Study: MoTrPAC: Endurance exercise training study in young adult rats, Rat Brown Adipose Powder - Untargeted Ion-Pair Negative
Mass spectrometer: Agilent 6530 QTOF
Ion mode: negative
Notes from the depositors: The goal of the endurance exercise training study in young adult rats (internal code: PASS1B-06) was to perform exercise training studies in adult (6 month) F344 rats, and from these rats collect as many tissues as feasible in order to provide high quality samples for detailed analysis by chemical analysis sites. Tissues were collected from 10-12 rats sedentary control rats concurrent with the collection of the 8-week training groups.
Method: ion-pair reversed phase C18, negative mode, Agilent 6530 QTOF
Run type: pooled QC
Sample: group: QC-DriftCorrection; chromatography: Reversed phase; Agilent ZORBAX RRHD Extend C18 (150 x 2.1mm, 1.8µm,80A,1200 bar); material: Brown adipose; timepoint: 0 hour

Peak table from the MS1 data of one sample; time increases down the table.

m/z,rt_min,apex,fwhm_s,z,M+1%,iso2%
601.269,2.21,2.5e3,5,-,-,-
651.250,2.21,2.4e3,6,-,-,-
451.164,2.21,2.3e3,11,-,-,-
492.240,2.21,2.2e3,6,-,-,-
504.194,2.21,2.2e3,5,-,-,-
524.265,2.21,2.0e3,5,-,-,-
507.160,2.21,2.0e3,7,-,-,-
622.214,2.21,2.0e3,5,-,-,-
430.224,2.23,6.9e3,7,1,19,-
304.103,2.23,6.8e3,10,-,-,-
530.190,2.23,6.0e3,8,-,-,-
562.206,2.23,4.7e3,8,1,50,-
498.174,2.23,4.2e3,6,1,28,51
536.210,2.23,3.6e3,8,-,-,-
633.280,2.23,3.6e3,6,-,-,-
683.264,2.23,3.4e3,10,-,-,-
568.225,2.23,3.4e3,9,-,-,-
469.136,2.23,2.8e3,7,-,-,-
694.200,2.23,2.6e3,9,-,-,-
454.217,2.23,2.2e3,5,-,-,-
429.099,2.23,2.1e3,10,-,-,-
715.282,2.23,2.1e3,7,-,-,-
310.122,2.23,2.1e3,7,-,-,-
519.118,2.23,1.9e3,9,-,-,-
606.179,2.23,1.9e3,7,-,-,-
602.155,2.23,1.9e3,7,-,-,-
250.952,2.24,2.9e3,10,-,-,-
457.180,2.24,2.8e3,12,-,-,-
236.003,2.24,2.6e3,14,-,-,-
473.062,2.24,2.2e3,11,-,-,-
509.105,2.24,2.2e3,10,-,-,-
551.141,2.24,2.1e3,11,-,-,-
614.198,2.24,1.9e3,5,-,-,-
467.045,2.24,1.8e3,14,-,-,-
325.041,2.26,5.1e3,12,-,-,-
398.062,2.26,2.8e3,10,-,-,-
533.169,2.26,2.0e3,10,-,-,-
380.091,2.28,2.3e3,11,-,-,-
554.056,2.28,2.2e3,17,-,-,-
462.093,2.28,2.1e3,10,-,-,-
476.964,2.28,1.8e3,5,-,-,-
556.973,2.29,3.4e3,8,-,-,-
326.987,2.29,2.1e3,13,-,-,-
506.022,2.29,2.1e3,13,-,-,-
386.106,2.29,2.0e3,12,-,-,-
710.050,2.29,2.0e3,8,-,-,-
446.066,2.31,4.3e3,17,-,-,-
374.995,2.31,3.9e3,5,-,-,-
456.998,2.31,3.6e3,4,-,-,-
610.072,2.31,2.8e3,6,-,-,-
616.089,2.31,2.5e3,5,-,-,-
466.033,2.31,1.9e3,12,-,-,-
634.063,2.31,1.8e3,15,-,-,-
1037.931,2.33,9.3e3,41,1,33,-
605.160,2.33,4.8e3,21,-,-,-
458.103,2.33,3.5e3,13,-,-,-
705.134,2.33,2.6e3,16,-,-,-
611.172,2.33,2.3e3,19,-,-,-
781.119,2.33,2.2e3,14,-,-,-
701.105,2.33,1.9e3,7,-,-,-
523.157,2.34,8.7e3,17,-,-,-
676.232,2.34,4.1e3,11,-,-,-
246.028,2.34,3.4e3,23,-,-,-
599.142,2.34,3.1e3,22,-,-,-
619.114,2.34,2.1e3,20,-,-,-
752.219,2.34,2.0e3,9,-,-,-
631.219,2.34,1.9e3,9,-,-,-
652.146,2.34,1.8e3,17,-,-,-
424.141,2.34,1.8e3,13,-,-,-
554.126,2.34,1.8e3,5,-,-,-
388.052,2.36,6.9e3,23,1,21,-
371.187,2.36,4.9e3,9,-,-,-
538.216,2.36,2.7e3,7,-,-,-
670.215,2.36,2.6e3,10,-,-,-
918.356,2.36,2.3e3,5,-,-,-
635.086,2.36,2.3e3,17,-,-,-
776.210,2.36,2.3e3,13,-,-,-
317.102,2.36,2.3e3,9,-,-,-
463.139,2.36,2.1e3,7,-,-,-
645.164,2.36,1.8e3,7,-,-,-
99.926,2.38,8.5e3,18,-,-,-
594.230,2.38,8.3e3,10,1,36,-
683.276,2.38,7.6e3,7,1,36,48
417.065,2.38,7.4e3,10,-,-,-
541.129,2.38,6.7e3,18,-,-,-
588.114,2.38,6.4e3,8,1,44,46
136.107,2.38,5.2e3,8,-,-,-
570.142,2.38,4.9e3,9,1,42,-
115.921,2.38,4.7e3,16,-,-,-
524.265,2.38,4.7e3,8,-,-,-
689.296,2.38,4.6e3,8,-,-,-
818.380,2.38,4.4e3,6,1,32,-
765.279,2.38,4.1e3,8,-,-,-
543.127,2.38,3.6e3,17,-,-,-
594.134,2.38,3.5e3,8,-,-,-
310.150,2.38,3.4e3,9,-,-,-
441.258,2.38,3.2e3,4,-,-,-
308.046,2.38,3.0e3,12,-,-,-
753.329,2.38,2.9e3,8,-,-,-
830.330,2.38,2.8e3,6,-,-,-
368.076,2.38,2.7e3,12,-,-,-
547.149,2.38,2.6e3,13,-,-,-
534.215,2.38,2.6e3,9,-,-,-
913.446,2.38,2.4e3,4,-,-,-
700.226,2.38,2.2e3,8,-,-,-
295.204,2.38,2.2e3,6,-,-,-
610.199,2.38,2.1e3,12,-,-,-
375.119,2.38,2.1e3,5,-,-,-
537.108,2.38,2.0e3,21,-,-,-
620.219,2.38,1.9e3,8,-,-,-
379.172,2.38,1.9e3,6,-,-,-
761.258,2.38,1.9e3,6,-,-,-
555.233,2.38,1.9e3,6,-,-,-
441.055,2.38,1.9e3,8,-,-,-
665.304,2.39,9.4e3,8,1,29,-
736.376,2.39,9.2e3,6,1,42,-
607.292,2.39,9.1e3,6,1,31,39
742.395,2.39,8.0e3,6,1,33,-
454.216,2.39,8.0e3,6,-,-,-
671.322,2.39,7.9e3,8,1,27,-
215.065,2.39,7.9e3,9,-,-,-
306.050,2.39,7.7e3,18,-,-,-
612.202,2.39,7.7e3,9,1,32,49
754.348,2.39,7.0e3,6,1,41,46
561.170,2.39,5.2e3,9,1,40,51
760.368,2.39,5.1e3,6,1,47,48
383.143,2.39,4.9e3,9,1,32,-
836.352,2.39,4.4e3,6,1,46,-
277.083,2.39,4.0e3,9,-,-,-
606.183,2.39,4.0e3,7,1,35,-
889.454,2.39,3.8e3,5,-,-,-
747.306,2.39,3.8e3,8,-,-,-
748.414,2.39,3.7e3,6,-,-,-
741.190,2.39,3.7e3,7,-,-,-
435.038,2.39,3.6e3,8,-,-,-
907.425,2.39,3.5e3,6,-,-,-
696.274,2.39,3.3e3,8,-,-,-
895.471,2.39,3.3e3,5,-,-,-
677.341,2.39,3.2e3,7,-,-,-
456.212,2.39,3.2e3,5,-,-,-
677.253,2.39,3.2e3,8,-,-,-
452.206,2.39,3.2e3,5,-,-,-
558.163,2.39,2.8e3,7,-,-,-
613.311,2.39,2.8e3,6,-,-,-
824.399,2.39,2.7e3,7,-,-,-
659.284,2.39,2.7e3,7,-,-,-
110.025,2.39,2.7e3,14,-,-,-
111.021,2.39,2.7e3,13,-,-,-
702.290,2.39,2.7e3,8,-,-,-
842.372,2.39,2.6e3,5,-,-,-
448.280,2.39,2.6e3,4,-,-,-
455.213,2.39,2.5e3,4,-,-,-
288.180,2.39,2.5e3,7,-,-,-
741.287,2.39,2.5e3,7,-,-,-
691.293,2.39,2.4e3,6,-,-,-
567.190,2.39,2.4e3,9,-,-,-
303.943,2.39,2.3e3,17,-,-,-
435.240,2.39,2.3e3,5,-,-,-
527.199,2.39,2.2e3,5,-,-,-
847.283,2.39,2.2e3,8,-,-,-
1060.502,2.39,2.2e3,4,-,-,-
812.360,2.39,2.2e3,4,-,-,-
720.265,2.39,2.2e3,5,-,-,-
894.269,2.39,2.1e3,6,-,-,-
599.265,2.39,2.1e3,5,-,-,-
912.339,2.39,2.0e3,6,-,-,-
687.287,2.39,2.0e3,6,-,-,-
460.235,2.39,1.9e3,4,-,-,-
989.426,2.39,1.9e3,5,-,-,-
595.338,2.41,9.0e3,7,1,22,-
132.924,2.41,6.8e3,16,-,-,-
423.083,2.41,6.4e3,9,1,27,-
536.219,2.41,5.8e3,8,1,32,-
549.215,2.41,5.5e3,9,-,-,-
270.005,2.41,5.3e3,10,1,29,-
114.934,2.41,5.3e3,17,-,-,-
576.160,2.41,4.8e3,9,1,33,-
618.222,2.41,4.0e3,9,-,-,-
605.284,2.41,3.1e3,6,-,-,-
748.325,2.41,3.0e3,5,-,-,-
759.259,2.41,3.0e3,8,-,-,-
714.245,2.41,2.9e3,9,-,-,-
729.238,2.41,2.9e3,7,-,-,-
528.199,2.41,2.9e3,6,-,-,-
723.224,2.41,2.8e3,7,1,59,-
841.263,2.41,2.5e3,8,-,-,-
446.189,2.41,2.5e3,5,-,-,-
767.276,2.41,2.4e3,6,1,66,-
131.945,2.41,2.4e3,17,-,-,-
601.356,2.41,2.4e3,5,-,-,-
696.205,2.41,2.3e3,13,-,-,-
758.360,2.41,2.3e3,5,-,-,-
456.121,2.41,2.3e3,7,-,-,-
730.359,2.41,2.1e3,4,-,-,-
901.405,2.41,2.1e3,4,-,-,-
743.192,2.41,2.1e3,7,-,-,-
900.282,2.41,2.0e3,4,-,-,-
462.130,2.41,2.0e3,4,-,-,-
432.071,2.41,1.8e3,10,-,-,-
100.934,2.43,5.1e3,13,-,-,-
688.187,2.43,4.2e3,10,-,-,-
517.040,2.43,4.1e3,12,-,-,-
694.207,2.43,4.0e3,11,-,-,-
465.145,2.43,3.9e3,10,-,-,-
218.111,2.43,3.2e3,14,-,-,-
606.277,2.43,3.1e3,9,-,-,-
588.212,2.43,3.0e3,9,-,-,-
682.253,2.43,2.6e3,10,-,-,-
771.301,2.43,2.5e3,8,-,-,-
418.068,2.43,2.4e3,9,-,-,-
625.201,2.43,2.4e3,11,-,-,-
437.035,2.43,2.3e3,8,-,-,-
681.271,2.43,2.2e3,7,-,-,-
432.031,2.43,2.0e3,6,-,-,-
524.157,2.43,2.0e3,20,-,-,-
200.056,2.43,2.0e3,12,-,-,-
542.132,2.43,1.9e3,13,-,-,-
294.095,2.44,6.6e3,23,-,-,-
600.249,2.44,6.2e3,10,-,-,-
623.133,2.44,5.1e3,13,-,-,-
617.114,2.44,4.6e3,14,1,36,-
529.176,2.44,4.5e3,21,-,-,-
487.131,2.44,4.3e3,10,-,-,-
430.077,2.44,3.2e3,14,-,-,-
517.138,2.44,2.9e3,13,-,-,-
770.190,2.44,2.9e3,11,-,-,-
402.159,2.44,2.6e3,9,-,-,-
670.118,2.44,2.3e3,9,-,-,-
505.085,2.44,2.3e3,14,-,-,-
312.069,2.44,2.1e3,15,-,-,-
717.091,2.44,2.1e3,5,-,-,-
564.018,2.44,2.0e3,15,-,-,-
681.143,2.44,2.0e3,21,-,-,-
629.152,2.44,1.8e3,23,-,-,-
470.056,2.46,6.2e3,26,1,25,46
478.142,2.46,3.8e3,13,-,-,-
118.929,2.46,3.3e3,13,-,-,-
699.117,2.46,2.9e3,21,-,-,-
390.049,2.46,2.8e3,25,-,-,-
499.067,2.46,2.8e3,22,-,-,-
643.174,2.46,2.5e3,12,-,-,-
548.037,2.46,2.4e3,7,-,-,-
659.101,2.46,2.2e3,4,-,-,-
61.989,2.46,2.1e3,22,-,-,-
625.131,2.46,1.9e3,21,-,-,-
492.091,2.46,1.8e3,10,-,-,-
359.003,2.48,9.3e3,8,1,19,107
325.065,2.48,6.8e3,10,-,-,-
376.098,2.48,6.2e3,19,-,-,-
546.041,2.48,4.9e3,21,-,-,-
464.037,2.48,3.8e3,21,-,-,-
401.051,2.48,3.8e3,8,-,-,-
458.103,2.48,3.3e3,11,-,-,-
345.991,2.48,2.6e3,21,-,-,-
512.083,2.48,2.5e3,12,-,-,-
472.126,2.48,2.5e3,13,-,-,-
554.127,2.48,2.4e3,6,-,-,-
630.040,2.48,1.8e3,10,-,-,-
534.085,2.49,5.2e3,9,-,-,-
552.059,2.49,4.6e3,10,-,-,-
628.043,2.49,4.0e3,9,-,-,-
528.068,2.49,4.0e3,6,-,-,-
407.067,2.49,2.5e3,6,-,-,-
506.023,2.49,2.4e3,12,-,-,-
670.031,2.49,2.2e3,8,-,-,-
582.006,2.49,2.2e3,7,-,-,-
634.062,2.49,2.2e3,9,-,-,-
554.054,2.49,2.1e3,9,-,-,-
576.073,2.49,2.0e3,10,-,-,-
523.006,2.49,1.9e3,4,-,-,-
441.007,2.51,3.5e3,8,-,-,-
382.982,2.51,2.5e3,10,-,-,-
610.067,2.51,2.2e3,5,-,-,-
570.054,2.51,2.2e3,11,-,-,-
588.024,2.51,2.0e3,11,-,-,-
494.072,2.51,2.0e3,10,-,-,-
143.992,2.53,2.8e3,15,-,-,-
423.032,2.53,2.7e3,6,-,-,-
505.032,2.53,2.0e3,6,-,-,-
443.001,2.53,2.0e3,7,-,-,-
576.940,2.54,3.1e3,17,-,-,-
656.951,2.54,2.8e3,13,-,-,-
632.953,2.54,2.8e3,16,1,40,-
291.989,2.54,2.6e3,19,-,-,-
217.854,2.54,2.5e3,42,-,-,-
318.975,2.54,2.4e3,19,-,-,-
531.979,2.54,2.4e3,12,-,-,-
572.841,2.54,1.8e3,14,-,-,-
474.968,2.56,7.5e3,18,1,24,-
398.982,2.56,7.1e3,25,1,22,45
158.939,2.56,6.5e3,25,-,-,-
714.959,2.56,3.0e3,11,-,-,-
510.934,2.56,2.9e3,16,-,-,-
720.972,2.56,2.3e3,14,-,-,-
614.987,2.56,2.1e3,10,-,-,-
587.009,2.56,1.8e3,6,-,-,-
538.998,2.58,5.2e3,15,-,-,-
621.000,2.58,3.3e3,10,-,-,-
296.900,2.58,2.7e3,23,-,-,-
532.923,2.58,2.7e3,24,-,-,-
378.904,2.58,2.6e3,15,-,-,-
305.023,2.58,2.6e3,20,-,-,-
492.947,2.58,2.6e3,17,-,-,-
674.943,2.58,2.1e3,17,-,-,-
249.979,2.58,2.0e3,24,-,-,-
610.904,2.58,2.0e3,11,-,-,-
703.005,2.58,1.8e3,10,-,-,-
532.978,2.58,1.8e3,15,-,-,-
463.012,2.59,8.0e3,18,-,-,-
480.985,2.59,7.8e3,17,1,32,39
316.979,2.59,4.9e3,31,-,-,-
545.015,2.59,3.4e3,14,-,-,-
580.985,2.59,3.3e3,19,-,-,-
518.951,2.59,2.7e3,18,-,-,-
396.876,2.59,2.4e3,15,-,-,-
734.926,2.59,2.4e3,11,1,44,-
412.934,2.59,2.3e3,22,-,-,-
662.986,2.59,2.2e3,14,-,-,-
680.961,2.59,2.2e3,15,-,-,-
368.918,2.59,2.1e3,10,-,-,-
374.925,2.59,2.1e3,28,-,-,-
494.938,2.59,2.1e3,19,-,-,-
652.916,2.59,2.0e3,6,-,-,-
550.952,2.59,1.9e3,17,-,-,-
650.930,2.59,1.9e3,14,-,-,-
732.931,2.59,1.8e3,15,-,-,-
638.973,2.61,4.8e3,15,1,34,49
434.950,2.61,4.2e3,22,-,-,-
416.978,2.61,3.5e3,18,-,-,-
476.964,2.61,3.5e3,17,-,-,-
598.958,2.61,3.3e3,13,1,34,47
592.938,2.61,3.2e3,14,-,-,-
552.886,2.61,3.0e3,14,-,-,-
550.890,2.61,2.8e3,17,-,-,-
511.951,2.61,2.3e3,17,-,-,-
435.965,2.61,2.2e3,18,-,-,-
429.949,2.61,2.1e3,18,-,-,-
556.970,2.63,8.4e3,16,1,23,49
232.869,2.63,3.6e3,18,-,-,-
505.001,2.63,3.0e3,15,-,-,-
658.940,2.63,2.5e3,17,-,-,-
410.939,2.63,2.4e3,17,-,-,-
614.925,2.63,2.3e3,7,-,-,-
450.921,2.63,2.0e3,20,-,-,-
512.933,2.63,2.0e3,16,-,-,-
374.992,2.64,7.1e3,19,-,-,-
498.982,2.64,4.3e3,20,-,-,-
574.949,2.64,4.1e3,17,-,-,-
422.998,2.64,3.9e3,18,-,-,-
562.986,2.64,3.3e3,15,-,-,-
387.027,2.64,2.6e3,17,-,-,-
611.921,2.64,2.3e3,13,-,-,-
267.934,2.64,2.1e3,19,-,-,-
698.949,2.64,2.0e3,8,-,-,-
574.832,2.64,1.8e3,8,-,-,-
456.995,2.66,6.8e3,17,-,-,-
516.955,2.66,5.0e3,16,1,29,-
392.965,2.66,4.9e3,30,1,21,56
236.972,2.66,4.7e3,28,-,-,-
340.994,2.66,3.0e3,23,-,-,-
534.922,2.68,2.3e3,28,-,-,-
529.923,2.68,2.2e3,18,-,-,-
390.863,2.68,2.0e3,10,-,-,-
540.973,2.68,2.0e3,8,-,-,-
452.921,2.68,1.8e3,21,-,-,-
554.875,2.69,2.1e3,13,-,-,-
314.872,2.69,2.0e3,22,-,-,-
368.924,2.71,2.4e3,12,-,-,-
334.976,2.71,2.1e3,22,-,-,-
514.954,2.71,1.8e3,23,-,-,-
438.969,2.71,1.8e3,14,-,-,-
440.968,2.73,2.3e3,29,-,-,-
370.922,2.76,2.0e3,13,-,-,-
214.860,2.78,1.8e3,31,-,-,-
287.050,2.94,2.7e3,9,-,-,-
327.005,2.96,1.9e3,14,-,-,-
129.061,3.01,4.5e3,12,1,14,-
305.023,3.03,3.6e3,13,-,-,-
387.117,3.13,4.3e3,8,-,-,-
276.942,3.13,2.0e3,23,-,-,-
358.945,3.19,2.0e3,16,-,-,-
440.961,3.21,2.3e3,17,-,-,-
598.956,3.23,2.6e3,36,-,-,-
394.961,3.23,2.4e3,39,-,-,-
476.961,3.24,2.3e3,29,-,-,-
370.920,3.24,1.9e3,26,-,-,-
400.980,3.28,2.4e3,33,-,-,-
440.966,3.28,2.3e3,11,-,-,-
516.955,3.29,3.9e3,36,-,-,-
492.944,3.29,1.8e3,37,1,44,-
518.950,3.31,2.1e3,35,-,-,-
558.957,3.33,2.1e3,26,-,-,-
158.939,3.34,6.6e3,36,1,20,-
422.997,3.36,4.4e3,36,-,-,-
416.980,3.39,3.0e3,35,-,-,-
511.951,3.39,2.2e3,23,-,-,-
340.995,3.43,3.3e3,35,-,-,-
334.977,3.49,2.6e3,30,-,-,-
576.937,3.49,2.0e3,19,-,-,-
429.949,3.53,3.3e3,33,-,-,-
